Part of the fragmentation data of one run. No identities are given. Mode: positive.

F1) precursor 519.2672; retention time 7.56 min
mz,intensity
517.420,14
517.365,19
487.677,16
480.279,20
480.270,21
479.265,100
479.191,15
365.305,16
279.832,14
251.047,14
184.890,14
173.129,14
139.143,15
131.081,17

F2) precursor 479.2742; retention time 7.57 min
mz,intensity
470.784,35
364.177,30
347.155,33
323.691,31
309.109,57
300.164,36
257.132,34
253.050,54
251.044,100
229.129,31
206.155,31
178.893,38
175.072,32
91.052,29

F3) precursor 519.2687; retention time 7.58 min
mz,intensity
517.359,14
516.397,7
480.270,36
479.267,100
405.958,9
402.289,9
402.225,7
401.232,8
314.705,8
230.163,7
194.019,9
184.889,9
175.083,8
173.105,8

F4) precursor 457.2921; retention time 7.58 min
mz,intensity
402.227,42
401.223,86
348.168,21
346.155,31
345.162,100
291.116,25
290.094,22
289.096,82
285.002,22
276.115,25
258.193,19
231.128,22
195.063,48
193.942,19

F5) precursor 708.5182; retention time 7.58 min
mz,intensity
706.514,28
705.494,41
665.429,30
598.361,28
551.329,49
519.261,31
496.270,100
495.267,79
440.206,38
439.204,32
375.208,28
307.109,28
251.047,32
143.992,28

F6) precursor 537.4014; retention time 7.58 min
mz,intensity
537.402,15
498.291,24
497.273,100
441.213,31
429.229,16
426.793,14
406.235,14
334.115,14
251.046,17
223.908,12
201.046,15
200.029,13
184.892,12
144.078,12

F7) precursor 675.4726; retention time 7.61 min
mz,intensity
675.471,53
673.514,24
672.006,23
612.922,24
607.388,44
551.326,25
519.268,39
495.270,100
439.197,39
383.136,45
328.159,25
209.912,27
132.040,27
97.896,24

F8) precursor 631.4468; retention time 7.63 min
mz,intensity
629.515,55
629.390,100
629.075,67
585.438,55
346.802,58
320.857,58
288.970,54
285.034,61
281.064,59
268.974,60
250.142,55
234.081,67
225.041,86
158.965,92

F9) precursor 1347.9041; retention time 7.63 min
mz,intensity
994.705,3
688.440,3
687.437,10
686.433,54
685.434,100
664.457,3
640.952,3
551.339,2
519.082,3
509.414,3
505.245,4
386.186,3
308.871,2
216.918,3

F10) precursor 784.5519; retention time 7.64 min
mz,intensity
685.433,9
663.448,13
583.392,10
551.343,9
535.807,9
473.279,9
440.202,12
439.204,14
328.168,11
124.093,29
123.094,20
122.096,100
107.077,9
74.049,9

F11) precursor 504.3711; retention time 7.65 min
mz,intensity
427.342,46
391.207,43
347.221,45
331.196,46
274.177,52
265.208,40
237.774,45
233.146,55
217.183,40
182.096,49
174.088,61
168.063,100
155.012,40
124.116,41

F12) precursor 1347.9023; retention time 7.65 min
mz,intensity
907.464,2
703.449,4
688.445,5
687.436,10
686.435,49
685.618,2
685.433,100
685.087,2
664.452,2
661.712,2
497.269,2
268.860,2
215.077,2

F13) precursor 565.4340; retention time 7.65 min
mz,intensity
565.428,55
563.494,19
563.376,100
540.715,22
525.314,21
523.909,25
504.279,19
481.275,27
459.260,20
412.270,20
387.168,19
276.115,27
275.114,32
177.106,20

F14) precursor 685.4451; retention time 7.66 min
mz,intensity
676.253,93
655.388,62
519.256,76
497.277,100
439.190,74

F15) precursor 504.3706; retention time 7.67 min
mz,intensity
460.381,18
385.230,17
367.167,14
287.170,13
262.986,13
236.053,13
235.046,19
230.057,14
169.065,22
168.062,100
159.022,16
140.102,15
126.100,13
95.084,14

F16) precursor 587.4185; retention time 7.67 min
mz,intensity
543.412,72
542.381,62
541.428,69
520.252,100
519.295,63
519.256,71
411.660,68
314.197,69
313.202,60
279.052,60
168.054,65
162.911,66
134.092,72
107.963,69

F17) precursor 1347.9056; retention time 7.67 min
mz,intensity
703.446,2
688.446,4
687.619,3
687.436,17
686.437,57
685.520,2
685.433,100
665.457,2
663.439,3
607.369,3
551.328,2
496.270,3
472.790,3
324.798,2

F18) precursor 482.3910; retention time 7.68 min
mz,intensity
459.158,70
413.245,73
352.668,66
338.209,71
207.102,76
179.139,81
174.070,64
146.084,66
140.154,100
131.085,81
124.076,78
111.116,70
105.070,76
95.086,78

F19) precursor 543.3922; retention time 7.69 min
mz,intensity
541.345,74
496.794,71
457.304,71
446.229,81
421.212,76
416.849,79
288.926,74
239.853,71
201.167,88
185.154,79
163.106,83
122.093,83
111.957,100
107.081,74

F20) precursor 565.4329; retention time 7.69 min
mz,intensity
563.379,100
562.341,22
511.244,26
397.143,19
385.162,15
314.306,17
300.892,17
269.144,19
208.094,17
184.886,18
184.046,17
173.068,17
132.988,16
121.099,15

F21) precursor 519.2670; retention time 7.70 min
mz,intensity
517.276,91
513.929,100
507.076,95
465.311,96
389.737,85
304.236,80
290.179,96
231.145,84
227.120,75
221.081,95
197.106,73
186.883,78
182.074,82
161.122,78

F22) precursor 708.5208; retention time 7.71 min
mz,intensity
705.489,24
688.467,21
687.471,29
663.443,27
608.399,25
607.395,61
551.334,45
495.261,33
440.208,36
439.207,100
439.201,55
384.138,20
383.139,37
375.192,19

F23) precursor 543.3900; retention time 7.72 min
mz,intensity
541.822,90
540.243,76
498.379,74
421.213,76
402.680,76
389.266,88
295.192,83
266.097,90
252.873,90
184.892,86
168.129,100
155.027,78
149.017,76
145.050,78

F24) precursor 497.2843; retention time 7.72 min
mz,intensity
495.442,55
495.251,77
465.375,69
454.372,65
334.791,82
312.231,62
308.305,65
262.889,100
255.188,86
238.096,63
226.962,65
215.100,71
191.874,66
108.014,66

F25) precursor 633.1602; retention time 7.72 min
mz,intensity
631.403,100
631.389,76
619.092,38
593.530,41
358.060,50
357.052,40
356.089,38
303.116,38
267.010,44
251.040,38
239.878,41
227.036,43
225.051,42
115.087,56

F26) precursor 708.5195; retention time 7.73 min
mz,intensity
706.453,15
705.521,14
687.464,17
663.455,14
609.400,16
608.388,21
607.384,35
552.328,17
551.326,40
496.260,32
495.263,100
440.205,17
439.204,72
383.133,30

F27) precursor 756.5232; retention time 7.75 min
mz,intensity
753.997,36
753.959,45
753.492,59
752.985,53
752.498,57
712.388,42
696.333,37
688.477,39
687.439,46
686.428,68
685.429,100
541.604,38
447.736,39
94.066,79

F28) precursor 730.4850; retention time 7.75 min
mz,intensity
730.475,17
728.497,3
688.445,6
687.440,36
686.580,3
686.437,100
686.050,3
685.433,32

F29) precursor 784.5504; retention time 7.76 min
mz,intensity
753.997,6
685.432,19
664.475,7
607.381,11
551.327,15
495.268,23
439.208,13
383.139,8
161.127,7
158.959,6
124.086,15
123.094,23
122.096,100
106.066,11

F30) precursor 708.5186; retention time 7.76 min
mz,intensity
663.444,34
609.392,21
608.383,44
607.385,58
552.332,30
551.325,52
496.268,40
495.266,100
441.192,26
440.198,41
439.202,93
383.140,25
303.959,26
158.125,20

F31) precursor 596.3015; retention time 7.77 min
mz,intensity
594.360,37
586.887,49
528.804,32
497.277,100
492.699,33
385.143,32
383.266,40
375.150,40
315.118,32
311.293,32
309.112,35
293.137,35
185.060,32
182.900,34

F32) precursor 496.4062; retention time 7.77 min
mz,intensity
458.160,34
301.293,53
284.243,32
193.163,34
191.180,36
179.142,47
161.127,62
149.046,33
137.135,36
114.090,100
109.104,49
105.099,34
105.070,34
91.056,32

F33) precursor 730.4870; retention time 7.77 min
mz,intensity
692.944,2
689.433,4
688.443,16
687.439,49
686.437,100
685.701,2
685.428,41
343.397,2
320.845,2
219.162,2

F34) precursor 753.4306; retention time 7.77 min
mz,intensity
751.823,16
712.368,19
711.370,45
710.372,32
709.379,44
693.347,21
687.446,23
686.435,27
685.431,100
652.248,17
631.424,18
449.772,15
182.088,17
94.064,38

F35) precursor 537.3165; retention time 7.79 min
mz,intensity
537.310,100
535.645,5
535.332,6
534.324,8
493.242,6
424.015,5
421.777,5
377.672,6
320.201,6
267.996,5
257.058,6
195.884,6
193.199,6
123.114,5

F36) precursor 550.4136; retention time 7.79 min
mz,intensity
550.411,59
547.842,14
511.843,15
403.231,13
393.323,13
392.313,24
391.315,100
291.296,13
215.164,14
184.086,15
183.079,16
182.079,37
151.143,14
147.015,18

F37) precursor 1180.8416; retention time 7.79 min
mz,intensity
687.441,3
686.438,10
685.433,18
520.385,4
519.382,32
518.380,91
476.395,4
475.393,26
474.389,97
183.081,11
182.078,100
154.082,3

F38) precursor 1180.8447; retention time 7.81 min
mz,intensity
687.444,3
686.436,9
685.435,13
520.381,4
519.383,31
518.380,74
476.396,4
475.394,33
474.390,100
183.081,7
182.078,89

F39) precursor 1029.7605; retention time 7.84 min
mz,intensity
607.392,50
534.359,85
532.403,45
519.386,60
518.372,56
491.364,45
474.393,100
474.328,50
372.163,46
369.279,49
365.188,44
365.088,44
364.180,58
233.150,43

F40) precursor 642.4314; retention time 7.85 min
mz,intensity
639.411,78
626.139,87
624.422,87
548.830,78
441.336,80
299.144,80
287.132,78
274.127,80
250.060,82
216.023,89
213.108,80
175.072,76
135.835,76
133.086,100

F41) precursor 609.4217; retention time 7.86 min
mz,intensity
609.415,100
606.906,16
462.503,14
393.171,14
369.201,25
254.886,18
228.205,17
224.972,15
187.088,17
184.884,15
174.122,15
122.931,15
111.079,18
95.086,20

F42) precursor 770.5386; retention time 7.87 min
mz,intensity
770.531,13
686.433,21
685.439,21
620.920,14
608.385,13
562.351,16
438.769,14
417.284,16
396.743,13
359.209,13
226.950,16
214.120,13
182.077,13
108.080,100

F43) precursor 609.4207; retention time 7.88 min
mz,intensity
609.415,100
607.885,21
606.438,27
583.694,23
443.463,25
354.333,22
329.160,24
323.121,27
291.931,21
283.272,21
242.967,26
168.943,25
145.016,21
129.994,25

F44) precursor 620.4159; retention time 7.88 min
mz,intensity
620.410,100
592.648,5
581.767,6
502.729,5
422.243,5
332.236,5
244.954,5
240.961,5
227.093,6
166.081,6
163.134,6
144.074,5
122.096,5
120.983,5

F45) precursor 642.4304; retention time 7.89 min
mz,intensity
639.482,96
639.409,78
581.451,100
517.251,85
487.315,78
403.183,89
381.289,85
319.130,76
246.107,80
241.115,75
202.083,76
174.143,89
166.089,91
121.014,82

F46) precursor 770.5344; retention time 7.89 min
mz,intensity
767.526,14
767.369,20
717.990,15
703.504,14
687.431,13
685.449,16
495.257,16
441.203,14
366.180,14
223.027,13
109.076,34
108.080,100
106.066,16
104.106,14

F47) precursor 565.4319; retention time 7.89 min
mz,intensity
565.430,24
563.374,100
467.318,11
417.410,12
264.897,11
259.935,12
240.976,13
231.875,12
211.881,11
186.041,13
176.053,12
167.039,11
123.118,12
52.046,11

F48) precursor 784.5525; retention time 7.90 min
mz,intensity
685.442,6
663.458,6
607.391,10
551.322,10
496.268,4
495.267,22
439.207,5
383.132,5
351.226,5
175.130,4
124.086,27
123.092,24
122.096,100
107.071,7

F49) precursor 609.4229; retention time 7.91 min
mz,intensity
609.415,100
607.365,17
544.395,21
505.173,18
441.231,17
426.202,17
360.254,17
329.248,32
314.196,17
310.128,17
283.259,17
255.236,17
154.967,19
122.109,26

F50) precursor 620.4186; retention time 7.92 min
mz,intensity
620.414,100
618.427,25
617.889,25
617.455,36
617.295,24
576.379,31
385.216,28
340.358,23
287.045,29
240.954,22
199.125,23
166.089,26
155.074,26
109.117,22

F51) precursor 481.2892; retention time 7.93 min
mz,intensity
481.282,100
479.326,29
479.282,18
441.341,17
438.294,17
381.900,20
281.916,18
266.207,22
258.148,18
185.136,27
183.102,20
123.081,18
121.099,17
116.050,18

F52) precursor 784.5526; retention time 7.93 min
mz,intensity
750.362,7
685.440,7
663.452,8
608.382,7
607.383,10
551.319,17
495.270,18
440.209,10
293.294,6
124.086,24
123.095,16
122.096,100
107.071,10
100.988,7

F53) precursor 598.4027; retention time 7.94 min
mz,intensity
598.396,100
595.982,20
595.391,30
536.387,20
457.309,21
378.214,20
377.227,20
340.354,20
317.185,21
246.236,20
232.100,20
195.069,19
182.077,21
139.996,20

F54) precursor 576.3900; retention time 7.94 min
mz,intensity
576.388,100
574.324,9
573.471,17
573.431,11
411.115,9
343.150,10
283.124,9
267.017,9
189.108,9
133.089,9
131.074,9
122.102,9
99.931,9
86.972,10

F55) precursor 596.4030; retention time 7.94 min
mz,intensity
594.506,47
594.394,51
594.341,67
564.917,73
537.411,100
421.274,52
377.212,45
355.181,47
303.123,56
254.887,46
247.111,44
183.080,58
136.107,48
129.985,68

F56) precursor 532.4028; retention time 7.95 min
mz,intensity
529.394,10
529.365,11
504.307,6
489.422,6
418.225,6
361.795,6
308.162,6
198.986,6
184.081,5
183.080,14
182.166,5
182.078,100
181.083,7
67.920,6

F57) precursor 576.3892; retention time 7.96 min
mz,intensity
576.386,100
574.479,13
574.410,19
573.423,17
481.272,12
443.305,14
403.272,13
377.263,14
325.261,14
287.147,14
286.207,14
261.790,11
183.040,13
168.941,11

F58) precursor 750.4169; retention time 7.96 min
mz,intensity
712.381,52
711.379,48
710.378,50
709.376,100
695.400,12
695.358,20
694.351,12
693.361,31
685.436,24
638.276,11
387.193,17
333.072,14
329.200,12
125.995,11

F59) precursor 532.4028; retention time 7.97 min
mz,intensity
529.355,14
495.298,22
418.259,7
364.681,6
249.071,11
222.119,6
184.888,7
183.081,13
182.078,100
182.037,6
164.112,6
154.083,7
71.927,7
60.076,6

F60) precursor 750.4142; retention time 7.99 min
mz,intensity
712.459,9
712.381,29
711.375,60
710.386,76
709.380,100
695.346,13
694.341,10
694.328,11
693.350,19
568.419,9
414.251,10
413.264,18
333.067,9
123.946,9

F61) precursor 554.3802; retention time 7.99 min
mz,intensity
554.375,100
552.361,45
551.324,51
532.165,55
468.300,49
466.652,48
315.177,44
314.374,45
314.196,52
313.177,99
268.965,49
199.095,46
185.122,49
158.970,45

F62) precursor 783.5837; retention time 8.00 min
mz,intensity
608.386,4
496.272,4
495.266,4
415.274,4
414.265,14
413.265,48
395.309,7
394.301,33
393.296,100
302.141,7
301.139,17
281.170,6
123.096,4
122.096,27

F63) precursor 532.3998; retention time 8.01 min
mz,intensity
495.296,100
488.410,13
466.240,17
431.231,13
426.795,15
361.192,19
311.782,12
232.953,12
230.055,13
185.087,13
182.077,81
165.999,13
108.935,13
73.070,13

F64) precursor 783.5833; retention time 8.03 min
mz,intensity
641.947,29
495.264,60
440.206,28
439.190,35
414.256,29
413.257,33
394.299,61
393.289,46
206.141,28
124.089,82
123.098,100
122.096,98
122.048,28
92.908,32

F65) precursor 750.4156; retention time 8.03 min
mz,intensity
712.389,21
711.375,72
710.382,65
709.377,100
696.342,8
695.350,16
694.362,10
693.351,29
653.297,9
638.286,8
631.431,12
413.261,10
388.200,10
387.207,10

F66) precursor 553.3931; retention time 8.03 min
mz,intensity
551.802,65
551.627,73
551.349,99
483.322,61
481.324,65
327.314,68
313.179,92
298.331,69
284.831,86
223.024,100
191.026,62
185.887,74
170.936,69
139.063,62

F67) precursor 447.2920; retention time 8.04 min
mz,intensity
447.294,100
445.367,43
445.251,33
414.845,37
407.155,39
401.308,47
329.189,44
327.195,40
306.097,40
259.211,50
222.137,49
206.896,48
181.064,34
172.026,44

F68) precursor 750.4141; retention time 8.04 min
mz,intensity
713.377,8
712.388,21
711.379,78
710.383,44
709.379,100
696.349,10
695.348,28
694.352,14
693.351,34
653.308,7
637.290,9
631.427,7
487.178,7
333.069,7

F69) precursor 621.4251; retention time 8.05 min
mz,intensity
619.436,100
619.406,99
562.288,50
464.278,49
340.357,97
313.186,53
311.297,49
242.960,52
225.107,52
199.090,61
184.885,49
177.048,51
162.131,59
142.112,54

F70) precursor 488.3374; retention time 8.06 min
mz,intensity
488.330,63
486.379,100
485.249,46
467.285,49
449.282,54
437.703,47
426.179,46
372.907,47
326.249,47
264.172,53
249.074,47
193.067,76
184.884,53
57.905,48

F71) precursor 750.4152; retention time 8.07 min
mz,intensity
712.386,26
711.380,41
710.383,35
709.378,100
695.346,10
694.350,9
693.347,23
655.338,7
653.312,9
521.223,5
506.201,5
489.197,9
400.267,5
289.151,5

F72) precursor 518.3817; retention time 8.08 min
mz,intensity
482.282,3
481.281,100
403.233,3
348.175,7
347.176,18
293.113,3
291.112,13
236.055,3
235.050,11
182.078,2

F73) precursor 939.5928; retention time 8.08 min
mz,intensity
483.287,11
482.284,34
481.284,100

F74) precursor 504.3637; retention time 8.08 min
mz,intensity
501.359,45
483.306,46
349.245,41
348.167,54
347.174,100
292.119,44
291.113,77
277.157,42
235.050,43
215.085,44
170.190,39
154.861,58
121.102,42
88.086,47

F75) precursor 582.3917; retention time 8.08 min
mz,intensity
481.279,12
474.240,4
347.181,7
276.760,3
125.087,9
124.086,36
124.001,5
123.093,14
122.096,100
122.050,4
118.119,4
107.072,5
106.068,4
92.130,4

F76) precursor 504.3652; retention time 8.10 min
mz,intensity
502.383,41
416.744,44
377.189,46
348.187,43
347.172,58
323.136,49
322.124,70
291.113,61
265.073,42
258.864,51
235.049,100
184.884,74
178.829,41
147.131,46

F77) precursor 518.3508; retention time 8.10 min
mz,intensity
516.369,9
481.380,6
481.281,100
476.128,6
348.176,12
347.174,19
316.005,6
314.204,6
292.117,10
291.111,20
235.051,45
182.077,8
159.020,10
158.962,5

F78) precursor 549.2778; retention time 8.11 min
mz,intensity
512.295,26
511.294,100
509.396,21
507.290,24
489.313,22
481.283,20
393.922,21
383.316,22
351.048,21
324.203,20
272.249,20
271.153,31
168.080,32
158.957,22

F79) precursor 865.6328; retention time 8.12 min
mz,intensity
865.622,100
843.040,12
823.221,9
686.427,8
672.446,13
664.357,9
636.366,9
388.835,8
324.895,9
323.856,9
283.962,8
265.964,8
188.067,9
158.967,8

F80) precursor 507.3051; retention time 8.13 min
mz,intensity
507.303,28
505.330,100
362.181,14
323.179,15
321.125,16
305.794,17
293.188,14
284.723,17
265.062,13
238.911,14
233.120,14
219.203,13
158.966,15
121.100,18

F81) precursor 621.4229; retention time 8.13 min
mz,intensity
621.416,100
619.445,14
619.413,47
619.380,34
548.211,17
517.239,14
512.334,15
390.127,17
313.016,18
184.887,20
141.991,20
122.098,14
115.074,14
83.049,17

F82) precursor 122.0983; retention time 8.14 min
mz,intensity
122.098,32
120.079,19
120.057,18
109.078,18
107.072,17
106.066,100
105.851,24
92.048,16
73.875,29
67.948,17

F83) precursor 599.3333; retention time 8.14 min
mz,intensity
597.340,100
596.377,67
595.715,73
519.291,83
515.348,67
425.789,63
423.348,65
320.776,70
312.327,60
312.130,83
311.321,98
231.094,62
213.152,90
152.014,76

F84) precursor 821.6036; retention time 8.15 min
mz,intensity
819.553,73
817.594,100
817.003,70
814.638,68
700.352,73
584.398,76
494.004,70
489.335,83
429.287,65
414.776,74
387.757,74
244.167,70
243.943,68
139.112,65

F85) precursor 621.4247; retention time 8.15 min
mz,intensity
621.416,100
619.409,29
619.368,23
619.088,12
605.392,12
583.392,11
491.825,14
316.912,11
285.002,12
242.955,14
241.184,11
233.163,13
189.163,12
189.061,14

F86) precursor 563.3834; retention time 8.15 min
mz,intensity
563.377,100
561.384,36
560.432,19
540.336,16
521.275,17
491.327,16
481.263,17
365.960,16
355.087,17
321.161,25
215.974,17
184.887,20
164.138,17
107.961,20

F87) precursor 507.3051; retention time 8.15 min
mz,intensity
507.305,95
505.337,100
504.436,15
464.239,14
421.230,14
338.111,13
301.113,18
255.138,13
184.108,16
183.118,13
152.080,13
145.103,18
144.076,15
95.094,14

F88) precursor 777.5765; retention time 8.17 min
mz,intensity
777.570,100
775.712,6
708.158,7
674.103,6
639.395,7
571.640,8
541.854,6
439.774,7
415.120,7
401.934,7
260.067,7
240.158,6
232.167,8
117.101,8

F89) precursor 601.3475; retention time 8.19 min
mz,intensity
599.318,85
592.779,86
542.165,70
327.137,70
286.240,67
221.985,77
202.103,65
168.995,67
158.964,100
150.931,67
149.068,68
109.103,67
98.984,77
90.024,86

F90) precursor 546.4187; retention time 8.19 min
mz,intensity
544.461,14
544.394,11
543.386,14
509.317,12
502.420,18
379.135,14
347.288,16
271.153,14
209.114,12
183.097,14
182.077,100
180.849,13
136.116,16
105.068,13

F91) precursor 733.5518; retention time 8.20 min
mz,intensity
730.469,86
687.548,87
685.952,89
636.807,73
612.429,73
575.758,76
467.370,84
449.000,83
446.255,75
372.214,83
330.229,100
254.874,76
254.204,73
226.947,73

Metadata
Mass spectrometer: maXis
Preparation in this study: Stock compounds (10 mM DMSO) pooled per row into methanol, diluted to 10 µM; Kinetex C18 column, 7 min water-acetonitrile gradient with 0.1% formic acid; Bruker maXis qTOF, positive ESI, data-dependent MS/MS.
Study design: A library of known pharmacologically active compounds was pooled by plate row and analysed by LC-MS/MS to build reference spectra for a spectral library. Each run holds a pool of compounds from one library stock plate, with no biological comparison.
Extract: methanol
Dose: 10 µM
Run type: standard
Title: NIH Pharmacologically Active Library
